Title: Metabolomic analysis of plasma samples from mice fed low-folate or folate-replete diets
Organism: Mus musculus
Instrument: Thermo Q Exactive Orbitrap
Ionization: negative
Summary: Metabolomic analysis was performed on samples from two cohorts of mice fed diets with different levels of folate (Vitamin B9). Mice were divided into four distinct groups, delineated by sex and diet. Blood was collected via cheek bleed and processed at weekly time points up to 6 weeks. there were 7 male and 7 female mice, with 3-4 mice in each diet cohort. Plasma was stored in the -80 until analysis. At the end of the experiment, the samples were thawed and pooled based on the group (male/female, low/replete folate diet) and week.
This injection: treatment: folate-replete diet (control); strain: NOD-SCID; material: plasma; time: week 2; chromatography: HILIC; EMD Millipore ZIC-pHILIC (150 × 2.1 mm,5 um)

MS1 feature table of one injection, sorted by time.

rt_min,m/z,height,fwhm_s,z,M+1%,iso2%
17.89,228.942,2.9e5,14,-,-,-
17.89,122.972,2.8e5,20,-,-,-
17.89,246.898,1.3e5,10,-,-,-
17.89,372.894,1.1e5,23,-,-,-
17.89,335.399,8.4e4,8,-,-,-
17.91,277.925,4.5e5,17,-,-,-
17.91,256.927,3.8e5,11,-,-,-
17.91,772.251,3.5e5,10,-,-,-
17.91,480.854,3.5e5,17,-,-,-
17.91,560.318,2.8e5,10,-,-,-
17.91,950.693,2.7e5,14,-,-,-
17.91,654.792,2.6e5,11,-,-,-
17.91,115.077,2.6e5,109,-,-,-
17.91,739.263,2.6e5,17,2,70,-
17.91,838.063,2.3e5,20,-,-,-
17.91,454.353,2.0e5,11,-,-,-
17.91,845.230,1.6e5,21,2,69,-
17.91,760.759,1.5e5,7,-,-,-
17.91,878.215,1.5e5,16,2,73,-
17.91,103.414,1.4e5,11,-,-,-
17.91,527.330,1.4e5,5,-,-,-
17.91,124.002,1.4e5,18,-,-,-
17.91,186.973,1.1e5,13,-,-,-
17.91,100.219,1.0e5,16,-,-,-
17.91,79.865,9.8e4,17,-,-,-
17.91,103.413,9.8e4,13,-,-,-
17.93,719.267,4.7e5,9,2,84,-
17.93,970.689,4.2e5,14,-,-,-
17.93,91.640,3.5e5,9,-,-,-
17.93,789.409,2.9e5,11,-,-,-
17.93,171.961,2.8e5,21,-,-,-
17.93,303.910,2.8e5,11,-,-,-
17.93,580.315,2.4e5,16,-,-,-
17.93,522.864,2.0e5,14,-,-,-
17.93,296.920,2.0e5,17,-,-,-
17.93,389.878,1.8e5,15,-,-,-
17.93,79.865,1.5e5,14,-,-,-
17.93,107.934,1.4e5,30,-,-,-
17.93,789.743,1.4e5,10,-,-,-
17.93,312.906,1.4e5,17,-,-,-
17.93,168.962,1.4e5,16,-,-,-
17.93,183.984,1.4e5,16,-,-,-
17.93,180.927,1.3e5,20,-,-,-
17.93,185.977,1.2e5,21,-,-,-
17.93,356.905,1.1e5,21,-,-,-
17.93,138.999,7.0e4,22,-,-,-
17.93,82.087,6.5e4,13,-,-,-
17.95,295.406,4.3e5,15,-,-,-
17.95,613.302,3.1e5,17,-,-,-
17.95,754.088,2.8e5,17,-,-,-
17.95,156.955,2.7e5,13,-,-,-
17.95,732.095,2.7e5,14,-,-,-
17.95,162.970,2.4e5,13,-,-,-
17.95,400.891,2.3e5,17,-,-,-
17.95,898.210,2.3e5,11,-,-,-
17.95,983.677,2.1e5,13,-,-,-
17.95,163.017,1.8e5,18,-,-,-
17.95,792.747,1.6e5,21,-,-,-
17.95,162.949,1.3e5,22,-,-,-
17.95,692.786,1.2e5,11,-,-,-
17.95,335.061,8.7e4,10,-,-,-
17.95,70.313,8.1e4,13,-,-,-
17.95,400.658,8.1e4,10,-,-,-
17.95,73.978,7.7e4,18,-,-,-
17.97,134.973,3.5e5,23,-,-,-
17.97,666.283,2.8e5,17,2,70,-
17.97,314.919,2.4e5,15,-,-,-
17.97,167.961,2.0e5,17,-,-,-
17.97,362.892,2.0e5,16,-,-,-
17.97,100.002,2.0e5,13,-,-,-
17.97,343.897,1.8e5,15,-,-,-
17.97,683.444,1.7e5,28,-,-,-
17.97,402.885,1.6e5,17,-,-,-
17.97,161.953,1.4e5,15,-,-,-
17.97,85.752,8.7e4,7,-,-,-
17.99,482.872,4.1e5,16,-,-,-
17.99,190.956,3.0e5,22,-,-,-
17.99,182.989,2.2e5,24,-,-,-
17.99,772.751,1.9e5,16,-,-,-
17.99,580.815,1.7e5,15,-,-,-
17.99,184.964,1.5e5,18,-,-,-
17.99,244.964,1.4e5,12,-,-,-
17.99,266.930,1.2e5,28,-,-,-
17.99,158.989,1.0e5,10,-,-,-
18.01,237.933,1.4e5,17,-,-,-
18.01,162.974,9.5e4,15,-,-,-
18.03,229.022,1.4e5,22,-,-,-
18.03,123.003,1.0e5,21,-,-,-
18.04,633.298,2.0e5,20,-,-,-
18.04,168.973,6.6e4,8,-,-,-
18.06,122.963,1.9e5,8,-,-,-
18.06,99.006,9.9e4,21,-,-,-
18.06,222.916,8.4e4,13,-,-,-
18.06,114.936,8.2e4,47,-,-,-
18.08,122.964,1.4e5,8,-,-,-
18.08,162.906,1.4e5,7,-,-,-
18.08,803.408,8.6e4,17,-,-,-
18.08,838.397,7.6e4,6,-,-,-
18.08,122.933,7.5e4,8,-,-,-
18.10,825.064,1.1e5,6,-,-,-
18.10,206.047,7.3e4,19,-,-,-
18.12,246.930,7.2e4,17,-,-,-
18.12,180.959,5.8e4,14,-,-,-
18.14,200.958,5.7e4,13,-,-,-
18.14,767.752,3.6e4,6,-,-,-
18.16,162.955,2.2e5,4,-,-,-
18.16,677.793,1.0e5,9,-,-,-
18.16,140.984,5.3e4,6,-,-,-
18.16,134.986,5.1e4,12,-,-,-
18.16,966.017,4.9e4,7,-,-,-
18.16,889.722,4.9e4,7,-,-,-
18.16,377.984,3.7e4,6,-,-,-
18.18,339.900,2.3e5,8,-,-,-
18.18,490.859,1.4e5,12,-,-,-
18.18,869.727,1.0e5,4,-,-,-
18.18,914.724,1.0e5,8,-,-,-
18.18,763.761,7.3e4,8,-,-,-
18.18,748.763,6.2e4,7,-,-,-
18.20,252.951,3.0e5,11,-,-,-
18.20,392.882,2.5e5,9,-,-,-
18.20,286.917,1.3e5,9,-,-,-
18.20,730.774,1.1e5,8,-,-,-
18.20,551.828,9.5e4,9,-,-,-
18.20,794.733,9.1e4,4,-,-,-
18.20,710.779,9.1e4,8,-,-,-
18.20,783.758,9.0e4,9,3,82,-
18.20,657.795,9.0e4,7,-,-,-
18.20,836.744,6.6e4,5,-,-,-
18.20,819.406,5.1e4,5,-,-,-
18.20,262.908,4.5e4,6,-,-,-
18.20,461.838,4.4e4,12,-,-,-
18.22,384.895,4.7e5,13,1,9,-
18.22,424.888,2.4e5,12,-,-,-
18.22,359.896,1.7e5,12,-,-,-
18.22,596.824,1.3e5,13,-,-,-
18.22,673.771,1.2e5,7,-,-,-
18.22,746.748,1.0e5,8,-,-,-
18.22,726.750,1.0e5,8,1,22,-
18.22,116.929,9.6e4,14,-,-,-
18.22,604.811,9.4e4,8,-,-,-
18.22,530.852,9.1e4,11,-,-,-
18.22,640.783,8.7e4,9,1,37,-
18.22,693.766,8.2e4,7,-,-,-
18.22,816.742,7.6e4,9,-,-,-
18.22,624.809,7.2e4,8,-,-,-
18.22,571.826,6.7e4,7,-,-,-
18.22,832.713,6.6e4,7,-,-,-
18.22,713.440,5.2e4,8,-,-,-
18.22,852.716,5.1e4,8,-,-,-
18.22,518.843,4.8e4,7,-,-,-
18.22,958.680,3.8e4,5,-,-,-
18.24,278.930,4.7e5,13,-,-,-
18.24,408.856,2.4e5,8,-,-,-
18.24,840.707,1.9e5,9,-,-,-
18.24,355.874,1.8e5,9,-,-,-
18.24,808.757,1.4e5,11,-,-,-
18.24,375.870,1.2e5,9,-,-,-
18.24,567.804,1.1e5,7,-,-,-
18.24,211.958,9.8e4,12,-,-,-
18.24,779.735,9.4e4,8,-,-,-
18.24,296.941,9.3e4,14,-,-,-
18.24,587.799,9.0e4,7,-,-,-
18.24,620.787,8.3e4,7,-,-,-
18.24,754.735,6.7e4,6,-,-,-
18.24,702.791,5.9e4,8,-,-,-
18.24,383.894,5.0e4,11,-,-,-
18.24,885.700,4.8e4,6,-,-,-
18.24,351.909,3.6e4,8,-,-,-
18.24,543.841,3.4e4,5,-,-,-
18.26,456.835,3.5e5,12,-,-,-
18.26,121.030,2.8e5,59,-,-,-
18.26,522.807,2.0e5,12,-,-,-
18.26,628.774,1.9e5,10,1,14,-
18.26,562.801,1.3e5,11,-,-,-
18.26,946.672,9.2e4,8,-,-,-
18.26,807.718,5.9e4,5,-,-,-
18.26,668.766,5.1e4,11,-,-,-
18.26,787.722,4.9e4,8,-,-,-
18.26,648.770,4.8e4,7,-,-,-
18.26,860.702,4.4e4,5,-,-,-
18.26,262.956,4.4e4,12,-,-,-
18.26,236.977,3.7e4,8,-,-,-
18.26,408.914,3.4e4,8,-,-,-
18.28,160.950,4.2e5,5,-,-,-
18.28,734.739,1.4e5,8,1,25,-
18.28,125.900,1.1e5,45,-,-,-
18.28,106.994,1.1e5,19,-,-,-
18.28,681.757,6.5e4,6,-,-,-
18.28,701.753,5.9e4,5,-,-,-
18.28,352.869,5.7e4,14,-,-,-
18.28,284.899,5.6e4,14,-,-,-
18.28,962.645,5.5e4,7,-,-,-
18.28,368.921,5.2e4,10,-,-,-
18.28,383.857,4.3e4,10,-,-,-
18.28,815.705,4.3e4,6,-,-,-
18.28,603.773,4.1e4,6,-,-,-
18.28,328.889,4.0e4,11,-,-,-
18.28,762.723,3.8e4,5,-,-,-
18.30,856.681,9.8e4,7,-,-,-
18.30,145.986,8.5e4,10,-,-,-
18.30,302.949,6.4e4,11,-,-,-
18.30,583.777,6.3e4,8,-,-,-
18.30,363.861,5.3e4,8,-,-,-
18.30,469.825,4.9e4,8,-,-,-
18.30,575.790,4.9e4,7,-,-,-
18.30,770.710,4.1e4,6,-,-,-
18.30,656.756,3.8e4,5,-,-,-
18.30,636.761,3.7e4,6,-,-,-
18.30,409.856,3.6e4,7,-,-,-
18.32,538.781,1.8e5,10,-,-,-
18.32,644.748,1.3e5,8,1,21,-
18.32,750.715,1.0e5,7,-,-,-
18.32,196.985,9.3e4,12,-,-,-
18.32,131.013,9.2e4,13,-,-,-
18.32,578.775,8.7e4,10,-,-,-
18.32,872.654,6.4e4,7,-,-,-
18.32,288.896,6.1e4,12,-,-,-
18.32,158.951,5.8e4,17,-,-,-
18.32,485.799,5.7e4,10,-,-,-
18.32,477.812,5.6e4,7,-,-,-
18.32,778.698,3.6e4,5,-,-,-
18.32,293.904,3.6e4,13,-,-,-
18.32,333.896,3.5e4,10,-,-,-
18.32,978.617,3.5e4,7,-,-,-
18.32,697.730,3.5e4,7,-,-,-
18.34,432.817,4.4e5,11,1,8,14
18.34,472.809,2.2e5,12,-,-,-
18.34,125.005,1.1e5,16,-,-,-
18.34,424.830,8.9e4,7,-,-,-
18.34,180.933,8.7e4,18,-,-,-
18.34,766.688,7.8e4,7,-,-,-
18.34,660.721,7.8e4,10,1,29,-
18.34,227.932,6.9e4,13,-,-,-
18.34,888.628,5.2e4,11,-,-,-
18.34,474.807,4.6e4,10,-,-,-
18.34,591.764,4.0e4,8,-,-,-
18.34,700.715,3.7e4,8,-,-,-
18.36,200.942,4.1e5,18,-,-,-
18.36,76.970,3.4e5,24,-,-,-
18.36,368.843,8.7e4,14,-,-,-
18.36,594.749,7.9e4,13,-,-,-
18.36,782.663,6.3e4,8,-,-,-
18.36,230.931,5.9e4,13,-,-,-
18.36,610.724,5.8e4,24,-,-,-
18.36,493.786,4.9e4,10,1,42,-
18.36,713.704,4.3e4,6,-,-,-
18.36,440.804,4.3e4,14,-,-,-
18.36,904.601,3.8e4,8,-,-,-
18.36,599.751,3.4e4,7,-,-,-
18.38,488.783,1.8e5,28,-,-,-
18.38,246.905,1.6e5,17,-,-,-
18.38,554.756,1.3e5,22,-,-,-
18.38,328.850,1.2e5,19,-,-,-
18.38,304.870,8.6e4,13,-,-,-
18.38,798.637,6.0e4,13,-,-,-
18.38,184.930,5.1e4,18,-,-,-
18.38,501.773,4.6e4,10,-,-,-
18.38,164.959,4.1e4,14,-,-,-
18.38,202.941,3.9e4,17,-,-,-
18.38,161.960,3.7e4,13,-,-,-
18.40,382.819,4.1e5,19,-,-,-
18.40,448.791,3.1e5,27,-,-,-
18.40,194.909,2.2e5,14,-,-,-
18.40,570.730,1.2e5,22,-,-,-
18.40,384.817,9.0e4,22,-,-,-
18.40,450.789,7.8e4,24,-,-,-
18.40,676.698,6.6e4,21,-,-,-
18.40,243.906,4.8e4,16,-,-,-
18.40,116.955,4.2e4,17,-,-,-
18.40,360.837,3.6e4,11,-,-,-
18.40,920.574,3.5e4,21,-,-,-
18.40,196.907,3.5e4,14,-,-,-
18.42,344.824,1.7e5,12,-,-,-
18.42,504.757,1.5e5,23,-,-,-
18.42,74.968,1.5e5,19,-,-,-
18.42,586.704,9.4e4,21,-,-,-
18.42,97.984,9.1e4,17,-,-,-
18.42,490.781,5.8e4,27,-,-,-
18.42,238.898,5.7e4,13,-,-,-
18.42,814.610,5.6e4,18,-,-,-
18.42,506.755,5.5e4,19,-,-,-
18.42,708.645,5.2e4,18,1,34,-
18.42,141.974,4.8e4,17,-,-,-
18.42,224.923,4.3e4,16,-,-,-
18.42,309.878,3.7e4,12,-,-,-
18.42,556.755,3.5e4,16,-,-,-
18.42,800.634,3.4e4,8,-,-,-
18.44,222.924,2.9e5,16,-,-,-
18.44,398.793,2.7e5,17,-,-,-
18.44,172.926,1.2e5,16,-,-,-
18.44,400.791,9.8e4,18,-,-,-
18.44,200.904,9.7e4,14,-,-,-
18.44,320.844,9.6e4,14,-,-,-
18.44,416.765,4.8e4,14,-,-,-
18.44,626.698,4.7e4,21,-,-,-
18.44,618.653,3.8e4,13,-,-,-
18.46,358.800,3.8e5,16,-,-,-
18.46,464.765,2.6e5,22,1,7,30
18.46,216.916,1.9e5,14,-,-,-
18.46,480.739,1.8e5,18,-,-,-
18.46,374.774,1.1e5,13,-,-,-
18.46,360.798,1.1e5,14,-,-,-
18.46,520.731,1.0e5,18,-,-,-
18.46,294.826,7.9e4,12,-,-,-
18.46,602.678,7.6e4,16,-,-,-
18.46,692.671,6.6e4,19,-,-,-
18.46,536.705,5.5e4,14,-,-,-
18.46,572.728,4.5e4,21,-,-,-
18.46,376.772,4.2e4,11,-,-,-
18.46,254.872,3.7e4,10,-,-,-
18.46,580.696,3.4e4,12,-,-,-
18.48,292.828,2.9e5,12,-,-,-
18.48,496.712,9.6e4,13,-,-,-
18.48,336.818,9.1e4,11,-,-,-
18.48,482.737,6.2e4,17,-,-,-
18.48,522.729,5.0e4,16,-,-,-
18.48,830.583,4.1e4,17,-,-,-
18.48,430.741,3.6e4,11,-,-,-
18.50,414.767,1.3e5,16,-,-,-
18.50,156.914,1.1e5,14,-,-,-
18.52,724.619,3.5e4,16,-,-,-
18.54,588.702,3.7e4,18,-,-,-
18.54,846.559,3.5e4,16,-,-,-
18.58,94.993,2.1e5,36,-,-,-
18.68,121.030,2.5e5,7,-,-,-
18.72,154.063,5.2e4,39,-,-,-
18.78,76.970,3.3e5,12,-,-,-
18.90,121.030,2.4e5,7,-,-,-
18.90,115.077,2.0e5,39,-,-,-
19.03,160.910,3.9e4,36,-,-,-
19.05,158.909,5.0e4,36,-,-,-
19.07,114.936,3.9e4,12,-,-,-
19.13,121.030,2.4e5,11,-,-,-
19.23,121.030,2.5e5,7,-,-,-
19.27,80.965,2.0e5,21,-,-,-
19.31,114.936,3.8e4,13,-,-,-
19.45,115.077,2.1e5,7,-,-,-
19.47,114.936,4.3e4,26,-,-,-
19.61,121.030,2.4e5,17,-,-,-
19.67,80.965,1.9e5,15,-,-,-
19.69,121.030,2.5e5,9,-,-,-
19.69,115.077,2.0e5,22,-,-,-
19.92,121.030,2.6e5,11,-,-,-
19.92,115.077,1.8e5,5,-,-,-
